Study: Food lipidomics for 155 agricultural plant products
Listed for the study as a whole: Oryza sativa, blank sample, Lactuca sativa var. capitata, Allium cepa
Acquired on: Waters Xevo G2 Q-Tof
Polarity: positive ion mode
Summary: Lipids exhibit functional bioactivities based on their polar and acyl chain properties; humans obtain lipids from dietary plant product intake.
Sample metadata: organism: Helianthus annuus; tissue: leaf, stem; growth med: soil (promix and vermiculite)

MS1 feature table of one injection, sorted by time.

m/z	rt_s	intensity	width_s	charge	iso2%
690.5037	127	4.1e2	11	-	-
210.1837	127	4.1e2	2	-	-
760.4748	127	3.8e2	1	-	-
742.4674	127	3.5e2	8	-	-
214.1810	127	4.4e2	2	-	-
603.4225	127	4.3e2	7	-	-
300.2884	127	5.4e2	3	-	-
686.4418	127	4.5e2	2	1	-
625.4513	127	4.0e2	4	-	-
771.4994	128	1.0e3	5	-	-
281.2483	128	1.0e3	4	-	-
861.4742	129	7.6e2	5	-	-
862.5047	129	5.6e2	5	-	-
527.3748	129	5.5e2	3	-	-
701.4534	129	3.6e2	4	-	-
567.2693	129	3.6e2	6	-	-
759.4233	129	3.5e2	5	-	-
393.2826	129	3.2e2	6	-	-
628.2426	129	1.4e3	7	-	-
841.5531	129	1.3e3	5	-	-
184.0749	129	1.1e3	5	-	-
838.5392	129	1.0e3	7	1	-
770.4653	129	5.2e2	5	-	-
846.4966	129	4.4e2	6	-	-
410.3690	129	3.8e2	5	-	-
628.2570	130	1.2e3	4	-	-
820.5232	130	6.0e2	4	-	-
567.3010	130	4.4e2	7	-	-
700.4567	130	4.1e2	9	-	-
772.5110	130	3.1e2	7	-	-
335.2987	131	4.2e2	6	-	-
512.3273	131	4.3e2	5	-	-
190.9589	131	4.3e2	5	-	-
439.3421	132	8.4e2	3	-	-
267.2114	132	7.5e2	5	-	-
545.3802	132	5.4e2	4	-	-
624.4300	132	5.0e2	4	-	-
147.9373	133	4.9e2	4	-	-
707.4381	133	4.7e2	6	-	-
283.2080	133	3.4e2	4	-	-
337.2734	134	1.5e3	6	-	-
815.5024	134	7.3e2	3	1	-
704.4746	134	6.8e2	4	1	-
300.2871	134	5.3e2	4	-	-
759.5029	134	4.3e2	5	-	-
617.3952	134	3.9e2	3	-	-
690.4853	134	3.8e2	5	-	-
245.2251	135	6.2e2	5	-	-
600.4004	135	9.8e2	6	-	-
758.4961	135	7.9e2	7	-	-
171.1501	135	3.8e2	4	-	-
139.0468	135	3.6e2	13	-	-
617.4143	136	7.4e2	7	-	-
689.4974	136	3.1e2	6	-	-
185.1188	137	8.7e2	4	-	-
356.2869	137	6.4e2	7	-	-
646.4654	137	6.3e2	8	-	-
986.6077	137	4.2e2	5	-	-
593.2654	138	5.5e2	4	-	-
417.2990	139	7.2e2	6	-	-
300.2920	139	4.6e2	5	-	-
617.4230	139	4.2e2	13	-	-
169.1287	139	3.2e2	9	-	-
747.4002	140	1.3e3	5	-	-
691.4437	140	8.8e2	4	-	-
190.9568	140	6.3e2	8	-	-
170.1287	140	5.4e2	9	-	-
144.9838	140	3.8e2	4	-	-
722.4652	140	3.8e2	5	-	-
179.0778	140	3.4e2	5	-	-
987.6041	140	3.2e2	11	-	-
714.4828	141	8.3e2	5	-	-
353.2677	142	9.3e2	4	-	-
435.3058	142	5.9e2	3	-	-
702.4622	142	4.7e2	6	-	-
710.4676	142	3.9e2	6	-	-
773.4980	142	3.7e2	8	-	-
702.4802	143	5.2e2	4	-	-
118.0878	143	4.5e2	18	-	-
739.4731	143	3.8e2	6	-	-
560.3979	143	3.6e2	4	-	-
580.4047	143	5.0e2	5	-	-
721.4531	144	9.7e2	5	-	-
568.4156	144	5.4e2	4	-	-
524.3648	144	4.7e2	7	-	-
680.4765	145	7.9e2	4	-	-
785.4604	145	5.5e2	5	-	-
777.4669	145	3.9e2	7	-	-
737.4887	145	3.6e2	6	-	-
212.1990	146	7.8e2	4	-	-
659.4518	146	5.4e2	5	-	-
618.4014	146	4.4e2	4	-	-
785.5005	146	4.1e2	6	-	-
171.1478	146	3.9e2	17	-	-
602.3005	146	3.7e2	6	-	-
149.0291	146	3.1e2	8	-	-
784.4696	147	1.1e3	6	-	-
361.2521	147	4.0e2	6	-	-
170.1245	147	3.7e2	9	-	-
638.4370	147	1.2e3	4	-	-
